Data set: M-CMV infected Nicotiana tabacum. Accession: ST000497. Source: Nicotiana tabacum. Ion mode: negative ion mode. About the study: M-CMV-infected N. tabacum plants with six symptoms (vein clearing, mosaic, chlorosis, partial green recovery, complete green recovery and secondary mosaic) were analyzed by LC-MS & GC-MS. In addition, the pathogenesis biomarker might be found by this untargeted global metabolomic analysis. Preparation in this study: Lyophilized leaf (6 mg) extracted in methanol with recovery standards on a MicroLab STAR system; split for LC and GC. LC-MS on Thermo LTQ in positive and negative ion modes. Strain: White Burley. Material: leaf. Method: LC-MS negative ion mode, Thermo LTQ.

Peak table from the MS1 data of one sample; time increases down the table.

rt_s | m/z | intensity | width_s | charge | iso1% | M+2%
373 | 813.7 | 5.3e3 | 5 | - | - | -
373 | 372.9 | 2.9e4 | 3 | 1 | 21 | -
373 | 329.1 | 1.8e4 | 3 | 1 | 23 | -
373 | 256.3 | 6.8e3 | 4 | 1 | 29 | -
373 | 709.7 | 6.2e3 | 5 | 1 | 46 | -
374 | 763.7 | 1.2e4 | 8 | 1 | 53 | -
374 | 912.7 | 7.2e3 | 5 | - | - | -
374 | 819.6 | 1.0e4 | 6 | 1 | 44 | -
374 | 873.1 | 9.3e3 | 2 | - | - | -
374 | 941.5 | 5.7e3 | 9 | - | - | -
374 | 775.7 | 5.4e3 | 14 | - | - | -
374 | 372.3 | 5.0e3 | 3 | - | - | -
375 | 913.5 | 3.0e4 | 5 | 1 | 57 | 19
375 | 93.0 | 1.9e4 | 285 | - | - | -
377 | 144.9 | 2.8e4 | 11 | - | - | -
377 | 356.9 | 4.9e3 | 7 | - | - | -
381 | 92.2 | 6.9e3 | 29 | - | - | -
382 | 164.1 | 4.2e3 | 48 | - | - | -
385 | 146.0 | 4.3e3 | 26 | - | - | -
390 | 111.9 | 6.5e4 | 175 | - | - | -
